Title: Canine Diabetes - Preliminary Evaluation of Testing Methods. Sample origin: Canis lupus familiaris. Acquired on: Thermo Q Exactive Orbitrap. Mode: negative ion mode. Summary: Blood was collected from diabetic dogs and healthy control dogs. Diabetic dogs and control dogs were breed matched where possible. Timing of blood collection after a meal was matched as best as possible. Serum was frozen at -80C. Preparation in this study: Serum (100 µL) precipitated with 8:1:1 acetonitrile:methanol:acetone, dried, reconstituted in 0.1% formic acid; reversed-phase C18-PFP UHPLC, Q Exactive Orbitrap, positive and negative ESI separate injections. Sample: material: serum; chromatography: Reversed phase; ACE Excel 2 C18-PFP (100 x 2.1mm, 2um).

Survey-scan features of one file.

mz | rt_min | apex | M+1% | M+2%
288.084 | 1.62 | 3.2e5 | - | -
202.083 | 1.62 | 5.0e4 | - | -
278.054 | 1.62 | 4.6e4 | - | -
219.992 | 1.63 | 2.0e5 | - | -
197.007 | 1.63 | 9.7e4 | - | -
176.002 | 1.63 | 4.9e4 | - | -
209.013 | 1.63 | 4.0e4 | - | -
240.996 | 1.64 | 5.1e4 | - | -
85.029 | 1.64 | 4.3e4 | - | -
258.977 | 1.64 | 4.2e4 | - | -
160.842 | 1.65 | 3.3e5 | - | -
162.839 | 1.65 | 3.0e5 | - | -
164.836 | 1.65 | 9.6e4 | - | -
154.919 | 1.65 | 7.7e4 | - | -
255.822 | 1.67 | 9.8e4 | - | -
197.808 | 1.68 | 1.8e5 | - | -
195.811 | 1.68 | 1.5e5 | - | -
199.805 | 1.68 | 8.4e4 | - | -
196.885 | 1.68 | 7.2e4 | - | -
194.927 | 1.69 | 3.3e5 | - | -
98.956 | 1.69 | 3.0e5 | - | -
298.917 | 1.69 | 2.7e5 | 16 | 9
267.110 | 1.69 | 7.1e4 | - | -
240.875 | 1.69 | 4.6e4 | - | -
210.913 | 1.69 | 4.4e4 | - | -
330.869 | 1.69 | 4.2e4 | - | -
284.917 | 1.69 | 3.8e4 | - | -
314.897 | 1.71 | 2.2e5 | 7 | 3
320.914 | 1.71 | 1.1e5 | - | -
180.912 | 1.71 | 9.3e4 | - | -
257.819 | 1.71 | 8.9e4 | - | -
139.007 | 1.71 | 8.6e4 | - | -
236.932 | 1.71 | 7.9e4 | - | -
115.004 | 1.71 | 7.8e4 | - | -
231.978 | 1.71 | 6.5e4 | - | -
164.947 | 1.72 | 3.8e5 | - | -
226.918 | 1.72 | 1.7e5 | - | -
97.959 | 1.72 | 5.7e4 | - | -
290.088 | 1.72 | 5.0e4 | - | -
322.869 | 1.72 | 4.8e4 | - | -
222.936 | 1.73 | 1.3e5 | - | -
214.950 | 1.73 | 1.0e5 | - | -
348.068 | 1.73 | 6.9e4 | - | -
304.079 | 1.73 | 6.8e4 | - | -
98.964 | 1.73 | 5.8e4 | - | -
248.900 | 1.73 | 5.6e4 | - | -
258.073 | 1.73 | 5.5e4 | - | -
194.937 | 1.73 | 4.0e4 | - | -
328.887 | 1.73 | 3.7e4 | - | -
216.909 | 1.75 | 2.7e5 | - | -
270.908 | 1.75 | 1.4e5 | - | -
186.930 | 1.75 | 8.4e4 | - | -
186.955 | 1.75 | 8.1e4 | - | -
230.919 | 1.75 | 4.8e4 | - | -
203.983 | 1.75 | 4.1e4 | - | -
228.049 | 1.75 | 4.0e4 | - | -
231.955 | 1.75 | 3.8e4 | - | -
74.024 | 1.75 | 3.8e4 | - | -
118.942 | 1.76 | 3.0e5 | - | -
426.875 | 1.76 | 5.6e4 | - | -
92.974 | 1.76 | 4.4e4 | - | -
89.010 | 1.77 | 1.8e5 | - | -
253.093 | 1.78 | 1.8e5 | 7 | -
240.012 | 1.80 | 4.3e5 | 7 | -
247.984 | 1.80 | 2.5e5 | - | -
257.993 | 1.80 | 2.2e5 | - | -
185.994 | 1.80 | 1.8e5 | - | -
256.094 | 1.80 | 1.3e5 | - | -
150.017 | 1.80 | 1.1e5 | - | -
278.980 | 1.80 | 1.0e5 | - | -
89.075 | 1.80 | 9.7e4 | - | -
88.899 | 1.80 | 9.4e4 | - | -
345.973 | 1.80 | 8.3e4 | - | -
226.012 | 1.80 | 8.0e4 | - | -
309.955 | 1.80 | 5.5e4 | - | -
227.960 | 1.80 | 4.6e4 | - | -
346.089 | 1.80 | 4.1e4 | - | -
325.981 | 1.80 | 4.0e4 | - | -
353.945 | 1.80 | 3.9e4 | - | -
199.072 | 1.80 | 3.9e4 | - | -
271.950 | 1.80 | 3.7e4 | - | -
279.060 | 1.81 | 2.2e5 | 12 | -
286.970 | 1.81 | 2.1e5 | - | -
318.045 | 1.81 | 1.7e5 | - | -
168.018 | 1.81 | 1.6e5 | - | -
126.020 | 1.81 | 1.5e5 | - | -
301.983 | 1.81 | 1.2e5 | - | -
296.064 | 1.81 | 1.2e5 | - | -
172.025 | 1.81 | 1.2e5 | - | -
206.049 | 1.81 | 1.1e5 | - | -
384.959 | 1.81 | 1.1e5 | - | -
288.877 | 1.81 | 1.1e5 | - | -
290.874 | 1.81 | 9.3e4 | - | -
164.012 | 1.81 | 8.8e4 | - | -
165.005 | 1.81 | 7.3e4 | - | -
264.010 | 1.81 | 6.9e4 | - | -
187.991 | 1.81 | 5.8e4 | - | -
224.980 | 1.81 | 5.7e4 | - | -
341.030 | 1.81 | 5.7e4 | - | -
166.013 | 1.82 | 4.4e5 | - | -
235.008 | 1.82 | 1.6e5 | - | -
285.011 | 1.82 | 1.5e5 | - | -
296.979 | 1.82 | 8.0e4 | - | -
303.022 | 1.82 | 7.3e4 | - | -
129.032 | 1.82 | 6.7e4 | - | -
189.003 | 1.82 | 6.3e4 | - | -
229.021 | 1.82 | 6.0e4 | - | -
357.031 | 1.82 | 4.9e4 | - | -
392.931 | 1.82 | 4.0e4 | - | -
144.030 | 1.82 | 3.8e4 | - | -
292.871 | 1.82 | 3.8e4 | - | -
124.015 | 1.82 | 3.8e4 | - | -
292.079 | 1.83 | 1.1e5 | - | -
71.013 | 1.83 | 7.4e4 | - | -
257.819 | 1.86 | 7.6e4 | - | -
159.030 | 1.86 | 6.1e4 | - | -
203.997 | 1.86 | 5.8e4 | - | -
288.120 | 1.86 | 3.9e4 | - | -
198.077 | 1.88 | 1.5e5 | - | -
197.040 | 1.89 | 2.4e5 | - | -
111.009 | 1.89 | 1.5e5 | - | -
114.056 | 1.89 | 1.4e5 | - | -
288.987 | 1.89 | 6.1e4 | - | -
198.038 | 1.89 | 5.8e4 | - | -
199.805 | 1.89 | 5.7e4 | - | -
259.007 | 1.89 | 5.0e4 | - | -
213.001 | 1.89 | 4.2e4 | - | -
112.040 | 1.89 | 3.9e4 | - | -
302.997 | 1.90 | 2.0e5 | 13 | -
166.051 | 1.90 | 9.1e4 | - | -
310.969 | 1.90 | 6.3e4 | - | -
274.973 | 1.90 | 4.2e4 | - | -
145.062 | 1.91 | 4.8e4 | - | -
121.030 | 1.93 | 4.2e4 | - | -
180.900 | 1.93 | 4.2e4 | - | -
151.007 | 1.94 | 2.1e5 | - | -
183.041 | 1.97 | 1.1e5 | - | -
139.051 | 1.97 | 8.7e4 | - | -
173.045 | 1.97 | 8.1e4 | - | -
181.025 | 1.97 | 4.2e4 | - | -
157.012 | 1.97 | 3.8e4 | - | -
116.035 | 1.98 | 1.4e5 | - | -
255.822 | 1.98 | 8.7e4 | - | -
221.054 | 2.00 | 1.3e5 | - | -
265.044 | 2.00 | 5.5e4 | - | -
271.007 | 2.00 | 5.1e4 | - | -
283.025 | 2.00 | 4.9e4 | - | -
278.939 | 2.00 | 4.4e4 | - | -
197.057 | 2.00 | 3.9e4 | - | -
181.037 | 2.01 | 4.7e5 | - | -
203.019 | 2.01 | 1.6e5 | - | -
89.075 | 2.01 | 1.3e5 | - | -
137.047 | 2.01 | 1.3e5 | - | -
171.008 | 2.01 | 1.2e5 | - | -
271.032 | 2.01 | 9.3e4 | - | -
136.028 | 2.01 | 9.3e4 | - | -
88.902 | 2.01 | 6.4e4 | - | -
176.962 | 2.01 | 6.1e4 | - | -
293.014 | 2.01 | 4.6e4 | - | -
173.005 | 2.01 | 4.5e4 | - | -
250.984 | 2.04 | 8.5e4 | - | -
115.004 | 2.05 | 1.0e5 | - | -
196.921 | 2.05 | 7.3e4 | - | -
141.003 | 2.06 | 1.4e5 | - | -
129.020 | 2.06 | 1.1e5 | - | -
206.973 | 2.06 | 3.7e4 | - | -
88.966 | 2.07 | 1.8e5 | - | -
208.917 | 2.07 | 4.9e4 | - | -
304.914 | 2.07 | 3.8e4 | - | -
160.918 | 2.09 | 5.0e4 | - | -
232.903 | 2.10 | 2.5e5 | - | -
171.027 | 2.11 | 4.9e5 | 6 | -
232.998 | 2.11 | 2.1e5 | - | -
215.017 | 2.11 | 1.3e5 | - | -
298.079 | 2.11 | 9.3e4 | - | -
276.988 | 2.11 | 6.4e4 | - | -
160.999 | 2.11 | 5.2e4 | - | -
140.011 | 2.13 | 9.4e4 | - | -
239.015 | 2.13 | 3.8e4 | - | -
392.094 | 2.14 | 2.6e5 | - | -
375.068 | 2.14 | 1.6e5 | - | -
330.094 | 2.14 | 1.4e5 | - | -
285.073 | 2.14 | 1.3e5 | 8 | -
396.108 | 2.14 | 1.3e5 | - | -
374.083 | 2.14 | 1.2e5 | - | -
354.060 | 2.14 | 1.2e5 | - | -
414.076 | 2.14 | 7.2e4 | - | -
184.000 | 2.14 | 6.9e4 | - | -
284.088 | 2.14 | 6.4e4 | - | -
300.084 | 2.14 | 5.3e4 | - | -
318.094 | 2.14 | 4.7e4 | - | -
331.078 | 2.14 | 4.0e4 | - | -
370.087 | 2.15 | 1.3e5 | - | -
100.988 | 2.17 | 1.6e5 | - | -
206.994 | 2.17 | 5.1e4 | - | -
288.950 | 2.17 | 4.4e4 | - | -
246.945 | 2.17 | 4.0e4 | - | -
272.089 | 2.18 | 3.3e5 | 12 | -
226.083 | 2.18 | 1.1e5 | - | -
164.957 | 2.18 | 6.0e4 | - | -
248.960 | 2.18 | 4.0e4 | - | -
362.084 | 2.18 | 3.8e4 | - | -
188.056 | 2.20 | 2.6e5 | - | -
260.045 | 2.20 | 2.0e5 | 10 | -
174.077 | 2.20 | 2.0e5 | - | -
276.017 | 2.20 | 2.0e5 | 10 | -
262.060 | 2.20 | 1.8e5 | - | -
210.972 | 2.20 | 8.5e4 | - | -
377.151 | 2.20 | 7.3e4 | - | -
274.002 | 2.20 | 7.3e4 | - | -
216.099 | 2.20 | 6.9e4 | - | -
170.871 | 2.20 | 6.8e4 | - | -
284.025 | 2.20 | 5.8e4 | - | -
97.004 | 2.20 | 5.7e4 | - | -
462.240 | 2.20 | 5.0e4 | - | -
255.960 | 2.20 | 4.5e4 | - | -
264.057 | 2.20 | 4.5e4 | - | -
328.032 | 2.20 | 4.0e4 | - | -
158.082 | 2.20 | 3.9e4 | - | -
172.868 | 2.20 | 3.7e4 | - | -
160.842 | 2.21 | 4.5e5 | - | -
222.044 | 2.21 | 2.4e5 | 17 | -
133.051 | 2.21 | 2.2e5 | - | -
164.836 | 2.21 | 1.4e5 | - | -
198.075 | 2.21 | 1.0e5 | - | -
312.039 | 2.21 | 1.0e5 | - | -
145.037 | 2.21 | 4.9e4 | - | -
265.989 | 2.21 | 4.9e4 | - | -
147.066 | 2.21 | 4.7e4 | - | -
144.067 | 2.21 | 4.5e4 | - | -
215.033 | 2.21 | 3.9e4 | - | -
198.038 | 2.22 | 1.3e5 | - | -
88.040 | 2.22 | 9.3e4 | - | -
242.028 | 2.22 | 4.2e4 | - | -
128.072 | 2.22 | 3.9e4 | - | -
159.030 | 2.22 | 3.7e4 | - | -
129.056 | 2.24 | 8.6e4 | - | -
152.047 | 2.24 | 6.0e4 | - | -
162.839 | 2.25 | 4.4e5 | - | -
206.049 | 2.25 | 5.0e4 | - | -
219.078 | 2.26 | 4.6e4 | - | -
185.007 | 2.28 | 2.0e5 | - | -
206.988 | 2.28 | 6.1e4 | - | -
334.956 | 2.28 | 3.8e4 | - | -
170.833 | 2.28 | 3.7e4 | - | -
121.033 | 2.29 | 4.7e5 | - | -
228.996 | 2.29 | 2.6e5 | - | -
73.029 | 2.29 | 2.4e5 | - | -
99.009 | 2.29 | 1.1e5 | - | -
188.002 | 2.29 | 8.3e4 | - | -
174.978 | 2.29 | 7.7e4 | - | -
139.001 | 2.29 | 7.1e4 | - | -
257.028 | 2.29 | 5.8e4 | - | -
197.808 | 2.29 | 5.0e4 | - | -
290.966 | 2.29 | 3.9e4 | - | -
195.811 | 2.29 | 3.7e4 | - | -
243.048 | 2.30 | 1.9e5 | - | -
181.037 | 2.30 | 6.3e4 | - | -
271.032 | 2.30 | 3.9e4 | - | -
144.945 | 2.30 | 3.9e4 | - | -
298.917 | 2.31 | 2.3e5 | 18 | 4
210.972 | 2.31 | 8.1e4 | - | -
88.899 | 2.31 | 6.3e4 | - | -
163.025 | 2.31 | 5.5e4 | - | -
85.029 | 2.31 | 4.9e4 | - | -
149.009 | 2.31 | 4.0e4 | - | -
232.998 | 2.33 | 4.4e5 | 9 | -
101.024 | 2.33 | 3.4e5 | - | -
215.073 | 2.33 | 3.3e5 | 8 | -
346.125 | 2.33 | 3.0e5 | - | -
160.999 | 2.33 | 2.8e5 | 3 | 36
276.988 | 2.33 | 2.4e5 | - | -
291.040 | 2.33 | 2.4e5 | 6 | -
278.055 | 2.33 | 1.9e5 | - | -
143.032 | 2.33 | 1.7e5 | - | -
100.988 | 2.33 | 1.5e5 | - | -
378.079 | 2.33 | 1.5e5 | - | -
320.977 | 2.33 | 1.3e5 | - | -
202.964 | 2.33 | 1.0e5 | - | -
214.077 | 2.33 | 9.2e4 | - | -
239.015 | 2.33 | 8.3e4 | - | -
400.061 | 2.33 | 8.3e4 | - | -
193.010 | 2.33 | 8.1e4 | - | -
246.955 | 2.33 | 6.8e4 | - | -
290.099 | 2.33 | 6.7e4 | - | -
280.052 | 2.33 | 6.2e4 | - | -
201.016 | 2.33 | 5.5e4 | - | -
335.030 | 2.33 | 5.3e4 | - | -
297.056 | 2.33 | 5.2e4 | - | -
231.045 | 2.33 | 5.1e4 | - | -
222.989 | 2.33 | 5.1e4 | - | -
359.027 | 2.33 | 5.0e4 | - | -
297.009 | 2.33 | 4.9e4 | - | -
310.065 | 2.33 | 4.8e4 | - | -
244.094 | 2.33 | 4.5e4 | - | -
216.993 | 2.33 | 4.1e4 | - | -
226.083 | 2.33 | 4.1e4 | - | -
283.005 | 2.33 | 3.9e4 | - | -
192.936 | 2.33 | 3.8e4 | - | -
349.081 | 2.33 | 3.8e4 | - | -
222.969 | 2.34 | 6.9e4 | - | -
300.985 | 2.34 | 6.5e4 | - | -
88.965 | 2.35 | 2.2e5 | - | -
89.075 | 2.38 | 1.3e5 | - | -
197.808 | 2.38 | 4.2e4 | - | -
146.939 | 2.39 | 1.6e5 | - | -
145.062 | 2.39 | 1.4e5 | - | -
102.056 | 2.39 | 6.6e4 | - | -
88.901 | 2.39 | 6.3e4 | - | -
255.822 | 2.39 | 4.5e4 | - | -
257.819 | 2.41 | 6.0e4 | - | -
178.978 | 2.42 | 4.3e4 | - | -
89.010 | 2.44 | 2.1e5 | - | -
263.003 | 2.44 | 8.0e4 | - | -
219.014 | 2.45 | 1.2e5 | - | -
201.124 | 2.45 | 5.6e4 | - | -
265.019 | 2.45 | 5.4e4 | - | -
280.984 | 2.45 | 5.0e4 | - | -
214.022 | 2.45 | 4.5e4 | - | -
132.995 | 2.46 | 2.6e5 | - | -
152.023 | 2.46 | 1.2e5 | - | -
249.007 | 2.46 | 9.1e4 | - | -
187.003 | 2.46 | 7.8e4 | - | -
97.004 | 2.46 | 7.0e4 | - | -
150.018 | 2.46 | 6.9e4 | - | -
274.002 | 2.46 | 6.9e4 | - | -
209.976 | 2.46 | 3.8e4 | - | -
174.077 | 2.47 | 3.1e5 | 9 | -
260.045 | 2.47 | 2.6e5 | 10 | -
276.017 | 2.47 | 2.3e5 | 12 | -
148.955 | 2.47 | 2.3e5 | - | -
210.972 | 2.47 | 1.2e5 | - | -
198.075 | 2.47 | 1.1e5 | - | -
328.033 | 2.47 | 5.8e4 | - | -
266.945 | 2.47 | 5.6e4 | - | -
190.072 | 2.47 | 5.4e4 | - | -
462.240 | 2.47 | 5.4e4 | 31 | -
135.030 | 2.47 | 4.4e4 | - | -
183.033 | 2.49 | 1.3e5 | - | -
284.025 | 2.49 | 7.5e4 | - | -
265.989 | 2.49 | 6.5e4 | - | -
170.871 | 2.49 | 6.4e4 | - | -
131.999 | 2.49 | 5.9e4 | - | -
377.151 | 2.49 | 5.1e4 | - | -
385.046 | 2.49 | 5.0e4 | - | -
248.960 | 2.49 | 4.7e4 | - | -
231.955 | 2.49 | 3.9e4 | - | -
144.030 | 2.50 | 2.5e5 | - | -
146.082 | 2.50 | 9.0e4 | - | -
208.917 | 2.50 | 6.2e4 | - | -
279.036 | 2.50 | 5.0e4 | - | -
282.010 | 2.50 | 4.9e4 | - | -
215.033 | 2.50 | 4.7e4 | - | -
304.035 | 2.50 | 4.3e4 | - | -
255.960 | 2.50 | 4.0e4 | - | -
175.025 | 2.50 | 3.8e4 | - | -
145.051 | 2.50 | 3.7e4 | - | -
173.009 | 2.51 | 1.5e5 | - | -
129.056 | 2.51 | 1.5e5 | 5 | -
129.019 | 2.51 | 1.1e5 | - | -
173.020 | 2.51 | 4.4e4 | - | -
288.950 | 2.51 | 4.0e4 | - | -
252.907 | 2.51 | 3.7e4 | - | -
117.019 | 2.54 | 2.8e5 | - | -
194.049 | 2.54 | 5.0e4 | - | -
164.058 | 2.56 | 1.0e5 | - | -
344.990 | 2.56 | 7.2e4 | - | -
301.000 | 2.56 | 7.2e4 | - | -
230.997 | 2.59 | 1.2e5 | - | -
155.083 | 2.61 | 8.9e4 | - | -
128.072 | 2.61 | 7.6e4 | - | -
188.002 | 2.62 | 3.5e5 | 7 | 11
89.075 | 2.66 | 7.5e4 | - | -
344.880 | 2.66 | 6.2e4 | - | -
180.900 | 2.67 | 5.3e4 | - | -
304.914 | 2.67 | 4.3e4 | - | -
141.019 | 2.69 | 4.0e4 | - | -
292.140 | 2.71 | 1.1e5 | - | -
225.017 | 2.71 | 5.7e4 | - | -
382.135 | 2.71 | 4.7e4 | - | -
147.066 | 2.74 | 5.2e4 | - | -
197.808 | 2.78 | 4.4e4 | - | -
330.923 | 2.79 | 4.6e4 | - | -
243.062 | 2.81 | 9.3e4 | - | -
289.068 | 2.81 | 7.3e4 | - | -
284.918 | 2.81 | 7.0e4 | - | -
333.058 | 2.81 | 6.7e4 | - | -
203.983 | 2.81 | 4.1e4 | - | -
167.046 | 2.85 | 2.0e5 | - | -
208.947 | 2.87 | 4.7e4 | - | -
298.917 | 2.89 | 2.1e5 | - | -
89.075 | 2.89 | 1.3e5 | - | -
256.094 | 2.90 | 4.6e5 | 11 | -
137.036 | 2.90 | 3.0e5 | 7 | -
92.007 | 2.90 | 1.4e5 | - | -
392.095 | 2.90 | 7.5e4 | - | -
292.071 | 2.90 | 7.2e4 | - | -
375.068 | 2.90 | 5.5e4 | - | -
227.079 | 2.91 | 9.9e4 | - | -
88.902 | 2.91 | 4.7e4 | - | -
